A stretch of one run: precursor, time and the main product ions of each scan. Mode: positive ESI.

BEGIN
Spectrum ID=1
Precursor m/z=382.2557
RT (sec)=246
| Ion m/z | Abundance |
| :--- | :--- |
| 382.258 | 999 |
| 221.156 | 107 |
| 107.049 | 97 |
| 323.185 | 93 |
| 179.142 | 91 |
| 123.077 | 81 |
| 157.095 | 79 |
| 86.028 | 69 |
| 119.050 | 67 |
| 104.104 | 61 |
| 91.057 | 59 |
| 99.077 | 59 |
| 139.113 | 59 |
| 93.071 | 57 |
END

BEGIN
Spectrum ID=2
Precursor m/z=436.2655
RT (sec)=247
| Ion m/z | Abundance |
| :--- | :--- |
| 436.265 | 999 |
| 155.084 | 160 |
| 401.219 | 156 |
| 215.146 | 124 |
| 187.107 | 120 |
| 191.031 | 120 |
| 384.207 | 116 |
| 211.151 | 113 |
| 359.140 | 113 |
| 402.222 | 113 |
| 85.030 | 109 |
| 182.110 | 109 |
| 203.127 | 105 |
| 227.128 | 105 |
END

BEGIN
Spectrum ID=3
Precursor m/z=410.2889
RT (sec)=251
| Ion m/z | Abundance |
| :--- | :--- |
| 410.287 | 999 |
| 119.085 | 177 |
| 189.161 | 135 |
| 157.102 | 93 |
| 93.071 | 91 |
| 105.071 | 89 |
| 144.127 | 84 |
| 362.159 | 76 |
| 241.140 | 71 |
| 395.009 | 71 |
| 85.026 | 69 |
| 394.258 | 69 |
| 227.076 | 66 |
| 169.102 | 64 |
END

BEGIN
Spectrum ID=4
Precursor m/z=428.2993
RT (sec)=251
| Ion m/z | Abundance |
| :--- | :--- |
| 428.300 | 999 |
| 245.136 | 189 |
| 151.119 | 150 |
| 333.205 | 146 |
| 221.111 | 133 |
| 397.177 | 133 |
| 412.653 | 133 |
| 412.301 | 124 |
| 185.091 | 120 |
| 239.122 | 120 |
| 412.350 | 116 |
| 144.098 | 111 |
| 145.051 | 111 |
| 177.053 | 107 |
END

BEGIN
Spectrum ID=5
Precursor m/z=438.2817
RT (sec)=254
| Ion m/z | Abundance |
| :--- | :--- |
| 438.284 | 999 |
| 85.029 | 122 |
| 149.096 | 106 |
| 223.153 | 95 |
| 436.159 | 95 |
| 259.168 | 93 |
| 260.174 | 89 |
| 195.112 | 75 |
| 161.085 | 71 |
| 280.159 | 71 |
| 319.189 | 67 |
| 171.065 | 66 |
| 206.158 | 64 |
| 105.069 | 62 |
END

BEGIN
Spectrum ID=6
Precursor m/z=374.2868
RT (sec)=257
| Ion m/z | Abundance |
| :--- | :--- |
| 374.287 | 999 |
| 297.210 | 308 |
| 256.212 | 283 |
| 372.226 | 276 |
| 225.079 | 220 |
| 99.043 | 214 |
| 161.053 | 214 |
| 107.067 | 201 |
| 372.275 | 189 |
| 357.199 | 182 |
| 201.145 | 176 |
| 313.198 | 176 |
| 355.238 | 176 |
| 157.080 | 170 |
END

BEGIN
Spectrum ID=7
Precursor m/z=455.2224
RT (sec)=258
| Ion m/z | Abundance |
| :--- | :--- |
| 455.227 | 999 |
| 239.125 | 185 |
| 453.243 | 138 |
| 195.099 | 130 |
| 381.255 | 127 |
| 453.287 | 127 |
| 184.074 | 123 |
| 356.185 | 123 |
| 419.189 | 123 |
| 193.154 | 109 |
| 307.151 | 109 |
| 154.094 | 105 |
| 196.004 | 101 |
| 239.095 | 101 |
END

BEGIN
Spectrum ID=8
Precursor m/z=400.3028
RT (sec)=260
| Ion m/z | Abundance |
| :--- | :--- |
| 400.303 | 999 |
| 323.221 | 348 |
| 85.023 | 113 |
| 324.218 | 113 |
| 85.102 | 110 |
| 147.078 | 110 |
| 221.192 | 101 |
| 357.242 | 101 |
| 76.997 | 98 |
| 85.910 | 98 |
| 107.090 | 98 |
| 357.137 | 98 |
| 111.113 | 92 |
| 123.080 | 92 |
END

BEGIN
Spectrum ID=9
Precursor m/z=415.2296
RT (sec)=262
| Ion m/z | Abundance |
| :--- | :--- |
| 413.310 | 999 |
| 85.028 | 192 |
| 95.115 | 178 |
| 210.117 | 178 |
| 161.106 | 164 |
| 314.274 | 155 |
| 228.135 | 150 |
| 297.244 | 150 |
| 121.064 | 145 |
| 246.136 | 145 |
| 412.304 | 141 |
| 157.047 | 136 |
| 122.063 | 131 |
| 245.137 | 127 |
END

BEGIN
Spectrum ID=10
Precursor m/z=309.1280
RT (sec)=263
| Ion m/z | Abundance |
| :--- | :--- |
| 309.129 | 999 |
| 251.122 | 202 |
| 285.103 | 202 |
| 193.157 | 189 |
| 113.097 | 183 |
| 280.091 | 183 |
| 191.145 | 170 |
| 276.874 | 170 |
| 99.045 | 163 |
| 197.132 | 163 |
| 95.084 | 157 |
| 195.130 | 157 |
| 293.210 | 144 |
| 274.748 | 137 |
END

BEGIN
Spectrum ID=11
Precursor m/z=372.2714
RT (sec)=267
| Ion m/z | Abundance |
| :--- | :--- |
| 372.272 | 999 |
| 297.207 | 285 |
| 169.156 | 250 |
| 99.047 | 243 |
| 310.669 | 243 |
| 161.061 | 235 |
| 145.047 | 221 |
| 255.209 | 221 |
| 337.198 | 221 |
| 225.166 | 214 |
| 215.176 | 207 |
| 137.056 | 200 |
| 144.101 | 200 |
| 313.075 | 200 |
END

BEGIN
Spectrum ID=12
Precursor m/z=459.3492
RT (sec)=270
| Ion m/z | Abundance |
| :--- | :--- |
| 459.354 | 999 |
| 357.320 | 473 |
| 85.028 | 437 |
| 227.123 | 339 |
| 145.049 | 330 |
| 288.113 | 330 |
| 177.125 | 312 |
| 211.097 | 294 |
| 299.118 | 285 |
| 163.109 | 276 |
| 179.187 | 276 |
| 338.310 | 276 |
| 111.077 | 268 |
| 449.220 | 268 |
END

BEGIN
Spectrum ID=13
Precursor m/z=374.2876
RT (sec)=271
| Ion m/z | Abundance |
| :--- | :--- |
| 374.292 | 999 |
| 372.272 | 480 |
| 143.073 | 246 |
| 145.050 | 223 |
| 251.125 | 206 |
| 181.123 | 201 |
| 354.181 | 179 |
| 175.087 | 173 |
| 85.030 | 151 |
| 95.097 | 151 |
| 229.071 | 145 |
| 260.094 | 145 |
| 316.148 | 145 |
| 137.133 | 140 |
END

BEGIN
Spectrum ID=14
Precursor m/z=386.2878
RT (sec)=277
| Ion m/z | Abundance |
| :--- | :--- |
| 386.289 | 999 |
| 123.115 | 70 |
| 85.030 | 68 |
| 101.060 | 68 |
| 183.167 | 61 |
| 185.080 | 61 |
| 145.048 | 59 |
| 376.680 | 59 |
| 109.102 | 54 |
| 149.094 | 54 |
| 103.042 | 50 |
| 144.098 | 48 |
| 295.241 | 48 |
| 225.186 | 46 |
END

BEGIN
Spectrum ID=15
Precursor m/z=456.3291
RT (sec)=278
| Ion m/z | Abundance |
| :--- | :--- |
| 456.329 | 999 |
| 121.101 | 236 |
| 272.161 | 213 |
| 321.238 | 213 |
| 282.170 | 183 |
| 298.150 | 183 |
| 397.256 | 177 |
| 337.252 | 165 |
| 423.242 | 165 |
| 149.058 | 160 |
| 161.131 | 160 |
| 251.197 | 160 |
| 86.032 | 154 |
| 281.224 | 154 |
END

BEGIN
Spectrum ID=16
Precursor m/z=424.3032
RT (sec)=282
| Ion m/z | Abundance |
| :--- | :--- |
| 424.304 | 999 |
| 121.098 | 99 |
| 263.200 | 93 |
| 365.231 | 86 |
| 147.117 | 85 |
| 95.084 | 75 |
| 217.195 | 71 |
| 245.186 | 63 |
| 99.080 | 55 |
| 165.128 | 51 |
| 93.071 | 44 |
| 235.202 | 44 |
| 101.087 | 43 |
| 266.069 | 41 |
END

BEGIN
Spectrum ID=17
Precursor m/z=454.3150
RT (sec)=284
| Ion m/z | Abundance |
| :--- | :--- |
| 454.317 | 999 |
| 415.308 | 213 |
| 251.201 | 199 |
| 129.076 | 126 |
| 437.321 | 121 |
| 254.202 | 104 |
| 416.298 | 101 |
| 439.272 | 98 |
| 239.124 | 95 |
| 162.113 | 90 |
| 162.139 | 90 |
| 190.160 | 90 |
| 433.323 | 87 |
| 112.044 | 84 |
END

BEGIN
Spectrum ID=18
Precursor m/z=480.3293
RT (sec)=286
| Ion m/z | Abundance |
| :--- | :--- |
| 480.332 | 999 |
| 145.102 | 138 |
| 144.101 | 90 |
| 143.087 | 85 |
| 99.083 | 84 |
| 241.190 | 69 |
| 145.055 | 60 |
| 269.213 | 58 |
| 169.076 | 52 |
| 95.090 | 49 |
| 117.068 | 49 |
| 267.159 | 49 |
| 353.180 | 49 |
| 177.148 | 46 |
END

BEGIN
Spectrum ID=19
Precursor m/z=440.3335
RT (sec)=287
| Ion m/z | Abundance |
| :--- | :--- |
| 440.334 | 999 |
| 438.315 | 162 |
| 85.032 | 154 |
| 173.132 | 146 |
| 123.088 | 142 |
| 253.146 | 137 |
| 139.113 | 133 |
| 177.130 | 129 |
| 280.234 | 129 |
| 405.216 | 129 |
| 167.065 | 125 |
| 169.086 | 125 |
| 433.680 | 125 |
| 107.086 | 121 |
END

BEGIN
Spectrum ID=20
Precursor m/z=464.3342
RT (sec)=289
| Ion m/z | Abundance |
| :--- | :--- |
| 464.337 | 999 |
| 85.028 | 171 |
| 430.289 | 106 |
| 393.266 | 103 |
| 167.026 | 95 |
| 335.119 | 95 |
| 432.212 | 95 |
| 131.075 | 89 |
| 319.249 | 89 |
| 429.368 | 89 |
| 450.331 | 89 |
| 145.104 | 86 |
| 185.132 | 86 |
| 210.117 | 86 |
END

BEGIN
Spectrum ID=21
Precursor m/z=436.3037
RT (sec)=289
| Ion m/z | Abundance |
| :--- | :--- |
| 436.305 | 999 |
| 139.053 | 214 |
| 217.167 | 204 |
| 417.266 | 199 |
| 203.112 | 178 |
| 228.055 | 163 |
| 417.090 | 163 |
| 213.159 | 158 |
| 165.122 | 148 |
| 276.178 | 143 |
| 233.185 | 138 |
| 281.174 | 138 |
| 333.201 | 138 |
| 416.303 | 138 |
END

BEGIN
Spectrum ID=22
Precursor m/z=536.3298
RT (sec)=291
| Ion m/z | Abundance |
| :--- | :--- |
| 184.072 | 999 |
| 536.330 | 515 |
| 534.314 | 142 |
| 533.265 | 120 |
| 470.108 | 88 |
| 125.004 | 81 |
| 275.212 | 79 |
| 133.098 | 77 |
| 227.133 | 72 |
| 310.170 | 70 |
| 193.117 | 68 |
| 205.127 | 68 |
| 231.120 | 68 |
| 249.228 | 68 |
END

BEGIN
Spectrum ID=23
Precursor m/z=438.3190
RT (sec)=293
| Ion m/z | Abundance |
| :--- | :--- |
| 438.321 | 999 |
| 99.081 | 107 |
| 179.143 | 39 |
| 145.101 | 35 |
| 163.112 | 29 |
| 379.245 | 28 |
| 85.029 | 24 |
| 277.215 | 23 |
| 161.131 | 21 |
| 159.115 | 20 |
| 259.205 | 18 |
| 135.109 | 18 |
| 144.104 | 18 |
| 121.066 | 17 |
END

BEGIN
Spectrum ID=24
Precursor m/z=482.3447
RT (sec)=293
| Ion m/z | Abundance |
| :--- | :--- |
| 482.347 | 999 |
| 147.116 | 109 |
| 91.057 | 107 |
| 279.233 | 85 |
| 428.161 | 81 |
| 250.053 | 79 |
| 213.116 | 73 |
| 456.177 | 73 |
| 119.080 | 69 |
| 171.099 | 69 |
| 261.106 | 69 |
| 109.100 | 67 |
| 243.142 | 65 |
| 100.080 | 63 |
END

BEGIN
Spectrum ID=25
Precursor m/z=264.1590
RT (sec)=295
| Ion m/z | Abundance |
| :--- | :--- |
| 244.087 | 999 |
| 115.068 | 794 |
| 181.015 | 666 |
| 133.064 | 461 |
| 204.076 | 282 |
END

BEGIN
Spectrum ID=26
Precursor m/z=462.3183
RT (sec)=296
| Ion m/z | Abundance |
| :--- | :--- |
| 462.321 | 999 |
| 230.244 | 120 |
| 125.091 | 108 |
| 145.107 | 108 |
| 81.070 | 88 |
| 169.120 | 88 |
| 401.263 | 86 |
| 144.113 | 81 |
| 143.089 | 79 |
| 265.109 | 79 |
| 93.065 | 76 |
| 147.081 | 76 |
| 109.067 | 71 |
| 91.059 | 69 |
END

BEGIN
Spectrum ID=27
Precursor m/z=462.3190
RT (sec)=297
| Ion m/z | Abundance |
| :--- | :--- |
| 462.320 | 999 |
| 147.081 | 212 |
| 230.249 | 201 |
| 135.081 | 184 |
| 85.070 | 166 |
| 460.282 | 148 |
| 85.030 | 127 |
| 220.079 | 127 |
| 167.119 | 124 |
| 173.108 | 124 |
| 362.295 | 124 |
| 231.250 | 120 |
| 93.048 | 117 |
| 228.131 | 113 |
END

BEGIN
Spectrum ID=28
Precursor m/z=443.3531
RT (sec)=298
| Ion m/z | Abundance |
| :--- | :--- |
| 443.355 | 999 |
| 365.264 | 440 |
| 263.236 | 415 |
| 187.118 | 313 |
| 340.327 | 313 |
| 205.098 | 296 |
| 231.121 | 279 |
| 354.192 | 279 |
| 441.342 | 271 |
| 207.134 | 262 |
| 342.295 | 262 |
| 343.136 | 262 |
| 189.161 | 254 |
| 156.142 | 229 |
END

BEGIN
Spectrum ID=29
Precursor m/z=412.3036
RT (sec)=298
| Ion m/z | Abundance |
| :--- | :--- |
| 412.304 | 999 |
| 410.262 | 355 |
| 377.232 | 290 |
| 294.168 | 268 |
| 366.145 | 268 |
| 360.077 | 224 |
| 207.137 | 217 |
| 223.129 | 217 |
| 118.042 | 195 |
| 191.186 | 188 |
| 265.147 | 181 |
| 259.051 | 174 |
| 157.092 | 166 |
| 263.089 | 166 |
END

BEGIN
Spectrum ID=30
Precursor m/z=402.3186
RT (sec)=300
| Ion m/z | Abundance |
| :--- | :--- |
| 402.321 | 999 |
| 85.029 | 218 |
| 400.260 | 161 |
| 400.300 | 161 |
| 247.180 | 119 |
| 109.100 | 111 |
| 130.051 | 111 |
| 135.114 | 107 |
| 129.063 | 103 |
| 202.149 | 103 |
| 400.208 | 103 |
| 97.104 | 100 |
| 197.192 | 100 |
| 341.225 | 100 |
END

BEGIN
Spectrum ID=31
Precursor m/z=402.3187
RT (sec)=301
| Ion m/z | Abundance |
| :--- | :--- |
| 402.321 | 999 |
| 145.049 | 109 |
| 400.307 | 87 |
| 163.119 | 74 |
| 129.067 | 61 |
| 383.252 | 55 |
| 111.108 | 52 |
| 364.995 | 52 |
| 271.112 | 50 |
| 85.028 | 48 |
| 172.109 | 48 |
| 299.738 | 48 |
| 326.201 | 48 |
| 192.040 | 47 |
END

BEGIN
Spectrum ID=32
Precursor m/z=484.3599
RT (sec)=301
| Ion m/z | Abundance |
| :--- | :--- |
| 484.362 | 999 |
| 99.082 | 137 |
| 281.245 | 126 |
| 145.042 | 110 |
| 96.088 | 89 |
| 173.150 | 89 |
| 293.182 | 82 |
| 107.081 | 79 |
| 173.131 | 79 |
| 176.090 | 79 |
| 109.098 | 76 |
| 183.091 | 76 |
| 183.130 | 76 |
| 125.090 | 74 |
END

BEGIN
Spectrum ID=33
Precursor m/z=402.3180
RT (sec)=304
| Ion m/z | Abundance |
| :--- | :--- |
| 402.320 | 999 |
| 400.312 | 139 |
| 325.238 | 93 |
| 249.009 | 90 |
| 79.055 | 88 |
| 202.152 | 82 |
| 98.106 | 75 |
| 151.120 | 75 |
| 210.036 | 75 |
| 265.054 | 73 |
| 400.276 | 71 |
| 144.101 | 66 |
| 323.151 | 64 |
| 123.082 | 62 |
END

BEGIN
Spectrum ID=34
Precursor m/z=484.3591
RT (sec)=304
| Ion m/z | Abundance |
| :--- | :--- |
| 484.360 | 999 |
| 282.248 | 138 |
| 343.251 | 126 |
| 279.132 | 120 |
| 99.081 | 111 |
| 365.144 | 105 |
| 263.154 | 102 |
| 281.252 | 102 |
| 451.303 | 102 |
| 147.122 | 99 |
| 195.102 | 99 |
| 95.084 | 93 |
| 251.176 | 93 |
| 482.321 | 90 |
END

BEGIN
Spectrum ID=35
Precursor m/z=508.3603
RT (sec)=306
| Ion m/z | Abundance |
| :--- | :--- |
| 508.362 | 999 |
| 111.081 | 236 |
| 506.359 | 191 |
| 433.995 | 187 |
| 471.293 | 149 |
| 331.179 | 145 |
| 86.034 | 137 |
| 206.115 | 137 |
| 286.216 | 129 |
| 162.116 | 124 |
| 174.137 | 124 |
| 351.155 | 124 |
| 187.148 | 120 |
| 257.189 | 116 |
END

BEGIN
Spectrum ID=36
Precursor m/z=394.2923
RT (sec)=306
| Ion m/z | Abundance |
| :--- | :--- |
| 394.294 | 999 |
| 108.092 | 318 |
| 154.069 | 318 |
| 348.187 | 292 |
| 245.105 | 283 |
| 383.205 | 274 |
| 285.072 | 265 |
| 366.214 | 265 |
| 367.194 | 256 |
| 339.197 | 239 |
| 355.054 | 239 |
| 111.073 | 230 |
| 129.094 | 221 |
| 109.100 | 212 |
END

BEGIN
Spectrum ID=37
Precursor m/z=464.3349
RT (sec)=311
| Ion m/z | Abundance |
| :--- | :--- |
| 464.337 | 999 |
| 285.226 | 173 |
| 167.149 | 152 |
| 85.065 | 139 |
| 334.212 | 139 |
| 158.079 | 135 |
| 393.313 | 131 |
| 409.254 | 131 |
| 147.080 | 126 |
| 243.216 | 122 |
| 268.269 | 122 |
| 93.075 | 118 |
| 405.259 | 118 |
| 428.449 | 118 |
END

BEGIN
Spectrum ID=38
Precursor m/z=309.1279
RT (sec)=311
| Ion m/z | Abundance |
| :--- | :--- |
| 309.130 | 999 |
| 294.147 | 124 |
| 293.212 | 107 |
| 209.154 | 86 |
| 280.087 | 86 |
| 307.189 | 83 |
| 291.193 | 69 |
| 157.092 | 62 |
| 249.175 | 62 |
| 267.161 | 55 |
| 268.952 | 45 |
| 218.027 | 21 |
END

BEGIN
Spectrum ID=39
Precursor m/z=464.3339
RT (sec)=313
| Ion m/z | Abundance |
| :--- | :--- |
| 464.334 | 999 |
| 144.096 | 178 |
| 126.100 | 169 |
| 137.096 | 139 |
| 162.113 | 139 |
| 163.109 | 139 |
| 241.201 | 139 |
| 128.111 | 135 |
| 163.147 | 135 |
| 189.124 | 135 |
| 445.318 | 135 |
| 447.266 | 135 |
| 145.099 | 130 |
| 430.351 | 130 |
END

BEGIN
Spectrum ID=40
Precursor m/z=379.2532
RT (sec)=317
| Ion m/z | Abundance |
| :--- | :--- |
| 379.257 | 999 |
| 169.055 | 164 |
| 377.233 | 105 |
| 85.028 | 102 |
| 152.035 | 102 |
| 91.055 | 96 |
| 124.036 | 96 |
| 181.063 | 96 |
| 95.082 | 90 |
| 177.048 | 90 |
| 221.191 | 90 |
| 239.199 | 90 |
| 365.285 | 90 |
| 179.072 | 87 |
END

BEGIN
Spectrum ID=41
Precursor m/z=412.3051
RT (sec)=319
| Ion m/z | Abundance |
| :--- | :--- |
| 412.302 | 999 |
| 109.100 | 270 |
| 223.174 | 256 |
| 350.111 | 243 |
| 205.187 | 230 |
| 144.099 | 217 |
| 153.092 | 217 |
| 191.191 | 210 |
| 197.149 | 210 |
| 95.086 | 204 |
| 266.092 | 204 |
| 283.095 | 197 |
| 300.194 | 197 |
| 129.063 | 191 |
END

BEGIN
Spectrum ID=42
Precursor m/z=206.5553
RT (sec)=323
| Ion m/z | Abundance |
| :--- | :--- |
| 160.988 | 999 |
| 197.013 | 626 |
| 105.032 | 582 |
| 179.000 | 527 |
| 204.047 | 439 |
| 195.046 | 373 |
| 195.141 | 351 |
| 106.033 | 307 |
| 161.007 | 241 |
| 115.073 | 66 |
| 141.043 | 66 |
END

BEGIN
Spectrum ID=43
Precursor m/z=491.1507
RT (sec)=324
| Ion m/z | Abundance |
| :--- | :--- |
| 334.096 | 999 |
| 475.103 | 209 |
| 105.034 | 182 |
| 149.059 | 179 |
| 335.098 | 152 |
| 371.084 | 137 |
| 389.089 | 108 |
| 285.064 | 67 |
| 184.068 | 66 |
| 160.991 | 64 |
| 249.039 | 48 |
| 333.660 | 44 |
| 106.035 | 42 |
| 197.007 | 39 |
END

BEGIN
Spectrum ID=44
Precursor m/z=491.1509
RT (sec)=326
| Ion m/z | Abundance |
| :--- | :--- |
| 334.095 | 999 |
| 371.081 | 452 |
| 489.327 | 394 |
| 105.034 | 317 |
| 149.057 | 235 |
| 99.080 | 229 |
| 178.999 | 223 |
| 489.289 | 212 |
| 127.109 | 206 |
| 184.075 | 206 |
| 170.990 | 194 |
| 335.182 | 194 |
| 157.047 | 176 |
| 173.129 | 176 |
END

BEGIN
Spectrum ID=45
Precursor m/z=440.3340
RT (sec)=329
| Ion m/z | Abundance |
| :--- | :--- |
| 440.338 | 999 |
| 438.324 | 760 |
| 95.088 | 188 |
| 127.109 | 149 |
| 179.051 | 145 |
| 85.028 | 137 |
| 217.192 | 137 |
| 219.217 | 137 |
| 218.195 | 132 |
| 255.197 | 132 |
| 136.118 | 128 |
| 160.122 | 128 |
| 97.065 | 124 |
| 219.197 | 124 |
END

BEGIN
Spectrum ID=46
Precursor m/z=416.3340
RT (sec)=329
| Ion m/z | Abundance |
| :--- | :--- |
| 416.336 | 999 |
| 85.030 | 169 |
| 145.051 | 101 |
| 339.261 | 94 |
| 355.693 | 57 |
| 414.322 | 55 |
| 361.277 | 54 |
| 226.162 | 50 |
| 203.022 | 49 |
| 205.127 | 49 |
| 125.096 | 47 |
| 144.096 | 47 |
| 223.061 | 47 |
| 414.375 | 47 |
END

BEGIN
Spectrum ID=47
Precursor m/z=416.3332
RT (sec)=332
| Ion m/z | Abundance |
| :--- | :--- |
| 416.333 | 999 |
| 414.352 | 328 |
| 269.191 | 244 |
| 115.079 | 229 |
| 312.289 | 214 |
| 381.185 | 206 |
| 414.249 | 206 |
| 202.109 | 198 |
| 235.132 | 191 |
| 192.886 | 183 |
| 246.136 | 183 |
| 85.030 | 175 |
| 399.253 | 168 |
| 409.174 | 168 |
END

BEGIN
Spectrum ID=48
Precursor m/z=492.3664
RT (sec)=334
| Ion m/z | Abundance |
| :--- | :--- |
| 492.366 | 999 |
| 245.138 | 100 |
| 99.085 | 94 |
| 319.147 | 89 |
| 442.940 | 82 |
| 273.116 | 78 |
| 233.082 | 75 |
| 235.154 | 73 |
| 303.157 | 73 |
| 490.316 | 73 |
| 132.089 | 71 |
| 107.086 | 68 |
| 134.111 | 68 |
| 307.144 | 68 |
END

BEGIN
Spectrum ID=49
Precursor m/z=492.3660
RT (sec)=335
| Ion m/z | Abundance |
| :--- | :--- |
| 492.371 | 999 |
| 107.092 | 273 |
| 363.205 | 273 |
| 183.108 | 259 |
| 91.057 | 251 |
| 151.122 | 244 |
| 298.219 | 237 |
| 143.096 | 223 |
| 282.080 | 216 |
| 473.114 | 216 |
| 269.157 | 201 |
| 394.230 | 201 |
| 428.185 | 201 |
| 136.083 | 180 |
END

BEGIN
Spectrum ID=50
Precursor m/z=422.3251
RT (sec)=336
| Ion m/z | Abundance |
| :--- | :--- |
| 422.322 | 999 |
| 131.086 | 319 |
| 85.032 | 294 |
| 262.224 | 193 |
| 173.152 | 154 |
| 280.167 | 154 |
| 405.780 | 154 |
| 420.354 | 150 |
| 364.253 | 145 |
| 373.236 | 140 |
| 174.158 | 135 |
| 255.168 | 130 |
| 418.140 | 130 |
| 144.096 | 125 |
END

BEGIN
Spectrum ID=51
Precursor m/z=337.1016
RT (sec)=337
| Ion m/z | Abundance |
| :--- | :--- |
| 337.102 | 999 |
| 291.252 | 274 |
| 319.221 | 258 |
| 195.124 | 250 |
| 204.022 | 234 |
| 318.212 | 234 |
| 335.218 | 210 |
| 201.100 | 177 |
| 282.211 | 169 |
| 335.178 | 161 |
| 228.098 | 113 |
| 303.234 | 105 |
| 265.118 | 48 |
END

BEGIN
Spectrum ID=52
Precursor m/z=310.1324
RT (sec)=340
| Ion m/z | Abundance |
| :--- | :--- |
| 310.132 | 999 |
| 293.211 | 930 |
| 296.193 | 458 |
| 181.125 | 416 |
| 292.234 | 388 |
| 293.251 | 388 |
| 294.208 | 388 |
| 151.095 | 361 |
| 199.054 | 319 |
| 211.108 | 305 |
| 290.151 | 305 |
| 291.255 | 305 |
| 247.192 | 222 |
| 257.182 | 222 |
END

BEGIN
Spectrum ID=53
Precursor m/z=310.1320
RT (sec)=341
| Ion m/z | Abundance |
| :--- | :--- |
| 310.130 | 999 |
| 287.150 | 476 |
| 195.110 | 440 |
| 219.079 | 440 |
| 85.052 | 393 |
| 294.148 | 381 |
| 302.198 | 369 |
| 292.248 | 357 |
| 291.253 | 333 |
| 189.164 | 321 |
| 275.195 | 321 |
| 191.034 | 297 |
| 308.349 | 286 |
| 293.211 | 262 |
END

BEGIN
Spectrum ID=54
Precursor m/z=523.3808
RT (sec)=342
| Ion m/z | Abundance |
| :--- | :--- |
| 157.123 | 999 |
| 99.082 | 438 |
| 215.165 | 427 |
| 184.072 | 305 |
| 279.195 | 299 |
| 521.335 | 246 |
| 83.082 | 214 |
| 521.364 | 214 |
| 292.214 | 203 |
| 101.095 | 198 |
| 157.174 | 198 |
| 173.108 | 198 |
| 520.268 | 198 |
| 377.145 | 192 |
END

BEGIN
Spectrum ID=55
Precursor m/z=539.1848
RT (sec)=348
| Ion m/z | Abundance |
| :--- | :--- |
| 539.188 | 999 |
| 199.150 | 216 |
| 107.090 | 211 |
| 501.191 | 197 |
| 227.125 | 168 |
| 537.333 | 154 |
| 265.186 | 144 |
| 492.331 | 144 |
| 157.119 | 139 |
| 537.289 | 135 |
| 323.222 | 130 |
| 349.250 | 130 |
| 509.306 | 125 |
| 189.129 | 120 |
END

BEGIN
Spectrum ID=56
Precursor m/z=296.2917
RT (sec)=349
| Ion m/z | Abundance |
| :--- | :--- |
| 296.295 | 999 |
| 219.099 | 160 |
| 257.141 | 144 |
| 273.145 | 124 |
| 125.094 | 118 |
| 161.129 | 93 |
| 249.182 | 93 |
| 237.140 | 62 |
END

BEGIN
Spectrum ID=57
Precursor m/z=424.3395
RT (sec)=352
| Ion m/z | Abundance |
| :--- | :--- |
| 424.343 | 999 |
| 405.161 | 170 |
| 357.155 | 162 |
| 95.082 | 158 |
| 189.049 | 145 |
| 385.169 | 129 |
| 137.133 | 120 |
| 207.140 | 112 |
| 263.236 | 108 |
| 165.158 | 104 |
| 188.062 | 104 |
| 222.066 | 104 |
| 279.052 | 104 |
| 319.182 | 104 |
END

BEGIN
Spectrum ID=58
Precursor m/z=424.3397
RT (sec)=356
| Ion m/z | Abundance |
| :--- | :--- |
| 424.341 | 999 |
| 365.271 | 123 |
| 155.114 | 109 |
| 106.072 | 100 |
| 95.086 | 98 |
| 295.215 | 98 |
| 278.992 | 95 |
| 279.232 | 95 |
| 255.168 | 92 |
| 327.238 | 89 |
| 117.068 | 87 |
| 285.143 | 81 |
| 322.318 | 81 |
| 340.148 | 81 |
END

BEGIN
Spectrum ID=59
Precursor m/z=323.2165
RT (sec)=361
| Ion m/z | Abundance |
| :--- | :--- |
| 323.221 | 999 |
| 177.164 | 144 |
| 223.213 | 132 |
| 112.120 | 97 |
| 305.270 | 89 |
| 133.103 | 86 |
| 263.241 | 86 |
| 297.237 | 86 |
| 321.240 | 86 |
| 243.189 | 78 |
| 116.928 | 74 |
| 307.263 | 70 |
| 308.224 | 70 |
| 303.092 | 62 |
END

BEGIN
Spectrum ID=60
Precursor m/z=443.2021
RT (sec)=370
| Ion m/z | Abundance |
| :--- | :--- |
| 443.205 | 999 |
| 341.265 | 153 |
| 437.198 | 132 |
| 146.058 | 117 |
| 391.259 | 117 |
| 83.082 | 114 |
| 101.067 | 110 |
| 155.151 | 100 |
| 195.063 | 100 |
| 278.164 | 96 |
| 309.140 | 96 |
| 161.992 | 92 |
| 320.186 | 92 |
| 379.255 | 89 |
END

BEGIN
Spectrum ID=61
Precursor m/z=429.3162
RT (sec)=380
| Ion m/z | Abundance |
| :--- | :--- |
| 429.316 | 999 |
| 427.364 | 347 |
| 368.280 | 168 |
| 309.278 | 145 |
| 135.116 | 141 |
| 424.257 | 141 |
| 238.151 | 122 |
| 179.097 | 118 |
| 85.102 | 103 |
| 427.277 | 103 |
| 425.336 | 95 |
| 426.359 | 95 |
| 427.454 | 95 |
| 408.354 | 92 |
END

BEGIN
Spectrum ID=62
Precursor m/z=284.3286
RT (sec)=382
| Ion m/z | Abundance |
| :--- | :--- |
| 284.330 | 999 |
| 111.077 | 112 |
| 139.113 | 98 |
| 107.125 | 85 |
| 113.063 | 85 |
| 265.137 | 78 |
| 247.241 | 76 |
| 267.120 | 76 |
| 163.153 | 71 |
| 97.063 | 69 |
| 97.099 | 69 |
| 99.114 | 67 |
| 109.105 | 65 |
| 199.162 | 65 |
END

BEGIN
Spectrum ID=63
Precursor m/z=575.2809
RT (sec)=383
| Ion m/z | Abundance |
| :--- | :--- |
| 575.284 | 999 |
| 455.336 | 68 |
| 495.309 | 42 |
| 495.387 | 40 |
| 497.396 | 37 |
| 573.384 | 37 |
| 542.904 | 36 |
| 205.159 | 34 |
| 117.090 | 33 |
| 269.158 | 33 |
| 132.871 | 32 |
| 502.535 | 32 |
| 287.148 | 31 |
| 133.075 | 30 |
END

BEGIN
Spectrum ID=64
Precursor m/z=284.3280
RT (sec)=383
| Ion m/z | Abundance |
| :--- | :--- |
| 284.331 | 999 |
| 97.102 | 155 |
| 126.098 | 112 |
| 177.162 | 106 |
| 247.127 | 106 |
| 123.119 | 99 |
| 225.172 | 99 |
| 265.249 | 99 |
| 107.085 | 96 |
| 185.157 | 96 |
| 125.094 | 93 |
| 95.082 | 89 |
| 249.222 | 89 |
| 247.238 | 86 |
END

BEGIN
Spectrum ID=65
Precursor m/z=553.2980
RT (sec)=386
| Ion m/z | Abundance |
| :--- | :--- |
| 473.344 | 999 |
| 474.344 | 325 |
| 551.359 | 138 |
| 473.263 | 82 |
| 475.362 | 64 |
| 326.240 | 57 |
| 539.412 | 52 |
| 373.306 | 50 |
| 133.114 | 46 |
| 529.012 | 46 |
| 463.771 | 45 |
| 221.141 | 40 |
| 155.059 | 39 |
| 285.065 | 38 |
END

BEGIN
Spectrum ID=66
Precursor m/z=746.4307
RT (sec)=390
| Ion m/z | Abundance |
| :--- | :--- |
| 649.450 | 999 |
| 650.451 | 475 |
| 651.458 | 108 |
| 645.479 | 43 |
| 433.217 | 39 |
| 665.420 | 39 |
| 443.203 | 36 |
| 189.047 | 33 |
| 587.277 | 33 |
| 239.061 | 31 |
| 629.330 | 31 |
| 399.241 | 30 |
END

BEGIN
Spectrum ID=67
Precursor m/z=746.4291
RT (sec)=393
| Ion m/z | Abundance |
| :--- | :--- |
| 649.448 | 999 |
| 650.456 | 469 |
| 651.455 | 96 |
| 357.223 | 63 |
| 399.245 | 61 |
| 650.405 | 61 |
| 271.260 | 57 |
| 284.931 | 57 |
| 504.237 | 57 |
| 649.644 | 57 |
| 420.262 | 56 |
| 631.438 | 54 |
| 371.224 | 52 |
| 742.072 | 52 |
END

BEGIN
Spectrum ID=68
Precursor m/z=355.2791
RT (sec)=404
| Ion m/z | Abundance |
| :--- | :--- |
| 355.281 | 999 |
| 117.055 | 328 |
| 167.139 | 128 |
| 339.300 | 100 |
| 111.117 | 97 |
| 173.119 | 88 |
| 107.071 | 85 |
| 193.093 | 82 |
| 245.227 | 82 |
| 298.278 | 82 |
| 346.220 | 76 |
| 293.217 | 73 |
| 219.079 | 70 |
| 353.162 | 70 |
END

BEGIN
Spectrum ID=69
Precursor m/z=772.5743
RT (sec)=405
| Ion m/z | Abundance |
| :--- | :--- |
| 772.579 | 999 |
| 157.122 | 401 |
| 735.481 | 152 |
| 233.176 | 143 |
| 175.128 | 111 |
| 215.162 | 108 |
| 273.206 | 103 |
| 99.079 | 99 |
| 158.128 | 96 |
| 445.235 | 93 |
| 331.247 | 86 |
| 176.132 | 79 |
| 101.103 | 76 |
| 355.287 | 76 |
END

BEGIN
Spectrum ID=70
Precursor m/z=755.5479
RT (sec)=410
| Ion m/z | Abundance |
| :--- | :--- |
| 157.121 | 999 |
| 99.080 | 842 |
| 215.162 | 351 |
| 233.174 | 318 |
| 133.086 | 300 |
| 273.206 | 284 |
| 175.133 | 279 |
| 158.127 | 237 |
| 101.095 | 233 |
| 751.528 | 229 |
| 291.215 | 195 |
| 292.231 | 190 |
| 755.548 | 178 |
| 115.076 | 157 |
END

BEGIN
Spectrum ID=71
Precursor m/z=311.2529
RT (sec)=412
| Ion m/z | Abundance |
| :--- | :--- |
| 311.256 | 999 |
| 309.137 | 293 |
| 175.074 | 284 |
| 141.067 | 267 |
| 110.105 | 207 |
| 192.184 | 198 |
| 309.298 | 164 |
| 261.206 | 121 |
END

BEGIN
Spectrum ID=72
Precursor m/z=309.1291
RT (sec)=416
| Ion m/z | Abundance |
| :--- | :--- |
| 309.132 | 999 |
| 153.998 | 178 |
| 261.059 | 128 |
| 273.251 | 119 |
| 209.080 | 110 |
| 249.031 | 91 |
| 242.073 | 78 |
| 290.275 | 78 |
| 263.203 | 59 |
| 115.116 | 55 |
| 171.147 | 50 |
END

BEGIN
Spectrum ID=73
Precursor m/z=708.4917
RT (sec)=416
| Ion m/z | Abundance |
| :--- | :--- |
| 708.496 | 999 |
| 97.067 | 145 |
| 381.295 | 127 |
| 706.775 | 127 |
| 359.138 | 121 |
| 422.302 | 107 |
| 516.773 | 107 |
| 189.168 | 103 |
| 377.165 | 103 |
| 483.325 | 103 |
| 659.350 | 103 |
| 469.291 | 100 |
| 441.538 | 96 |
| 615.637 | 96 |
END

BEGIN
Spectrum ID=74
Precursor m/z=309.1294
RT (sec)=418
| Ion m/z | Abundance |
| :--- | :--- |
| 309.132 | 999 |
| 111.117 | 186 |
| 307.265 | 186 |
| 181.160 | 168 |
| 231.067 | 155 |
| 126.060 | 143 |
| 185.089 | 136 |
| 273.880 | 130 |
| 219.167 | 124 |
| 143.103 | 118 |
| 248.864 | 105 |
| 258.849 | 93 |
| 261.216 | 93 |
| 293.236 | 93 |
END

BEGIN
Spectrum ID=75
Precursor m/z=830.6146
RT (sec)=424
| Ion m/z | Abundance |
| :--- | :--- |
| 830.621 | 999 |
| 99.081 | 194 |
| 157.124 | 130 |
| 175.133 | 123 |
| 273.204 | 123 |
| 793.513 | 123 |
| 813.597 | 108 |
| 115.077 | 97 |
| 215.163 | 88 |
| 231.197 | 75 |
| 293.243 | 75 |
| 237.158 | 73 |
| 338.208 | 73 |
| 386.249 | 73 |
END

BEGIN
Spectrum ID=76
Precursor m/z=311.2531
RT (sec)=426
| Ion m/z | Abundance |
| :--- | :--- |
| 311.255 | 999 |
| 95.089 | 105 |
| 287.116 | 90 |
| 309.131 | 90 |
| 83.087 | 81 |
| 268.259 | 70 |
| 275.269 | 70 |
| 235.022 | 67 |
| 199.198 | 58 |
| 296.197 | 46 |
| 245.230 | 41 |
| 189.161 | 32 |
END

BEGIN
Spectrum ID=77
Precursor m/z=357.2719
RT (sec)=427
| Ion m/z | Abundance |
| :--- | :--- |
| 117.091 | 999 |
| 233.176 | 506 |
| 175.130 | 335 |
| 174.155 | 296 |
| 309.222 | 296 |
| 291.211 | 256 |
| 115.112 | 243 |
| 222.155 | 237 |
| 100.084 | 230 |
| 232.198 | 230 |
| 355.274 | 217 |
| 251.220 | 191 |
| 101.113 | 177 |
| 173.149 | 171 |
END

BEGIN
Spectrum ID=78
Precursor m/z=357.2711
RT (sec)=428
| Ion m/z | Abundance |
| :--- | :--- |
| 117.090 | 999 |
| 175.133 | 540 |
| 173.152 | 396 |
| 77.060 | 306 |
| 338.366 | 297 |
| 101.097 | 288 |
| 173.130 | 288 |
| 115.113 | 270 |
| 227.101 | 270 |
| 233.180 | 270 |
| 157.117 | 243 |
| 291.035 | 225 |
| 309.214 | 225 |
| 251.179 | 198 |
END

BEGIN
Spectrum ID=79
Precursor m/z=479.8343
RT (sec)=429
| Ion m/z | Abundance |
| :--- | :--- |
| 133.085 | 999 |
| 471.326 | 596 |
| 111.115 | 480 |
| 177.107 | 472 |
| 283.175 | 449 |
| 89.060 | 410 |
| 377.214 | 356 |
| 173.082 | 325 |
| 219.106 | 310 |
| 255.105 | 287 |
| 375.212 | 287 |
| 141.188 | 279 |
| 143.085 | 279 |
| 373.234 | 263 |
END

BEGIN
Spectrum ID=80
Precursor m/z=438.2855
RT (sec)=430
| Ion m/z | Abundance |
| :--- | :--- |
| 438.286 | 999 |
| 188.101 | 147 |
| 97.099 | 124 |
| 139.122 | 121 |
| 307.172 | 121 |
| 81.069 | 118 |
| 177.113 | 118 |
| 254.142 | 118 |
| 113.137 | 114 |
| 210.973 | 111 |
| 371.201 | 111 |
| 89.058 | 108 |
| 85.100 | 104 |
| 91.076 | 104 |
END

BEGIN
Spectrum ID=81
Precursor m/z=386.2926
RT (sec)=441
| Ion m/z | Abundance |
| :--- | :--- |
| 117.092 | 999 |
| 175.133 | 449 |
| 115.112 | 411 |
| 233.174 | 353 |
| 176.133 | 254 |
| 173.151 | 227 |
| 99.082 | 153 |
| 291.217 | 124 |
| 368.388 | 106 |
| 118.097 | 91 |
| 349.253 | 72 |
| 116.114 | 64 |
| 135.099 | 64 |
| 117.152 | 52 |
END

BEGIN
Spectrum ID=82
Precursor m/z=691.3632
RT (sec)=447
| Ion m/z | Abundance |
| :--- | :--- |
| 691.365 | 999 |
| 571.409 | 158 |
| 239.091 | 77 |
| 572.416 | 57 |
| 573.448 | 54 |
| 109.102 | 50 |
| 674.410 | 45 |
| 483.235 | 42 |
| 601.431 | 42 |
| 687.536 | 42 |
| 689.144 | 42 |
| 603.310 | 41 |
| 195.048 | 40 |
| 369.314 | 40 |
END

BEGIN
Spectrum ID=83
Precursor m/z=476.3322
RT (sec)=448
| Ion m/z | Abundance |
| :--- | :--- |
| 157.122 | 999 |
| 99.080 | 559 |
| 117.090 | 405 |
| 215.165 | 374 |
| 175.131 | 337 |
| 233.172 | 337 |
| 81.030 | 242 |
| 101.098 | 220 |
| 173.114 | 194 |
| 115.076 | 192 |
| 331.241 | 157 |
| 135.106 | 141 |
| 100.085 | 139 |
| 177.114 | 137 |
END

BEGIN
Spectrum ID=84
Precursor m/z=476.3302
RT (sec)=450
| Ion m/z | Abundance |
| :--- | :--- |
| 117.092 | 999 |
| 157.122 | 832 |
| 175.130 | 455 |
| 115.075 | 418 |
| 233.176 | 295 |
| 215.163 | 283 |
| 99.081 | 271 |
| 101.095 | 180 |
| 81.031 | 155 |
| 447.326 | 148 |
| 158.126 | 145 |
| 158.097 | 125 |
| 215.128 | 125 |
| 349.258 | 103 |
END

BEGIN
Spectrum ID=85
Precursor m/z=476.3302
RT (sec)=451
| Ion m/z | Abundance |
| :--- | :--- |
| 157.121 | 999 |
| 233.176 | 818 |
| 117.092 | 690 |
| 175.133 | 509 |
| 115.075 | 463 |
| 158.126 | 445 |
| 291.219 | 409 |
| 215.166 | 400 |
| 407.295 | 400 |
| 135.107 | 381 |
| 100.082 | 336 |
| 81.033 | 327 |
| 235.160 | 327 |
| 82.035 | 291 |
END

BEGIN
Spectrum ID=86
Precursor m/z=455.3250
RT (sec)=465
| Ion m/z | Abundance |
| :--- | :--- |
| 115.112 | 999 |
| 117.091 | 979 |
| 173.153 | 830 |
| 175.133 | 641 |
| 233.174 | 500 |
| 81.031 | 250 |
| 231.196 | 185 |
| 291.216 | 124 |
| 174.156 | 119 |
| 101.097 | 108 |
| 118.094 | 103 |
| 176.135 | 98 |
| 115.076 | 95 |
| 349.258 | 84 |
END

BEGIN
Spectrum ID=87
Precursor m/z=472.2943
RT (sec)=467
| Ion m/z | Abundance |
| :--- | :--- |
| 472.296 | 999 |
| 173.151 | 544 |
| 117.091 | 536 |
| 247.045 | 528 |
| 115.114 | 471 |
| 307.114 | 390 |
| 191.024 | 374 |
| 191.005 | 357 |
| 209.034 | 357 |
| 211.037 | 325 |
| 347.139 | 325 |
| 348.142 | 325 |
| 135.000 | 300 |
| 289.089 | 300 |
END

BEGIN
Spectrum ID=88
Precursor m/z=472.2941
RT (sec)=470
| Ion m/z | Abundance |
| :--- | :--- |
| 472.297 | 999 |
| 233.188 | 602 |
| 115.112 | 448 |
| 470.792 | 397 |
| 365.158 | 330 |
| 299.176 | 323 |
| 363.180 | 294 |
| 173.156 | 287 |
| 215.147 | 287 |
| 319.175 | 264 |
| 309.109 | 257 |
| 249.043 | 250 |
| 366.157 | 250 |
| 368.268 | 250 |
END

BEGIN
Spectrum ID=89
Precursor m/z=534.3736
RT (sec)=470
| Ion m/z | Abundance |
| :--- | :--- |
| 157.122 | 999 |
| 99.080 | 704 |
| 175.133 | 526 |
| 117.090 | 476 |
| 115.075 | 377 |
| 233.174 | 277 |
| 87.043 | 231 |
| 215.161 | 210 |
| 81.032 | 203 |
| 97.067 | 188 |
| 216.166 | 188 |
| 101.095 | 181 |
| 411.268 | 171 |
| 291.240 | 153 |
END

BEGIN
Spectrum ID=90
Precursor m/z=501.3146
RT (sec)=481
| Ion m/z | Abundance |
| :--- | :--- |
| 501.320 | 999 |
| 115.111 | 514 |
| 233.180 | 338 |
| 191.022 | 264 |
| 365.149 | 264 |
| 347.129 | 260 |
| 193.014 | 255 |
| 249.038 | 255 |
| 481.229 | 245 |
| 307.099 | 240 |
| 189.011 | 220 |
| 247.046 | 215 |
| 250.044 | 215 |
| 173.153 | 201 |
END

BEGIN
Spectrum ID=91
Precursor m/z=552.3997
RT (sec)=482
| Ion m/z | Abundance |
| :--- | :--- |
| 175.132 | 999 |
| 157.122 | 946 |
| 233.171 | 716 |
| 99.082 | 504 |
| 407.299 | 504 |
| 471.361 | 389 |
| 101.095 | 362 |
| 550.632 | 354 |
| 87.049 | 310 |
| 117.093 | 300 |
| 100.082 | 292 |
| 349.262 | 283 |
| 157.062 | 265 |
| 425.199 | 256 |
END

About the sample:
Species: Homo sapiens
Instrument: maXis
Time: Week 3
Clinical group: healthy
Material: skin swab, armpit
Method: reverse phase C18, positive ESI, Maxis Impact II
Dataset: Lululemon clothes study
Accession: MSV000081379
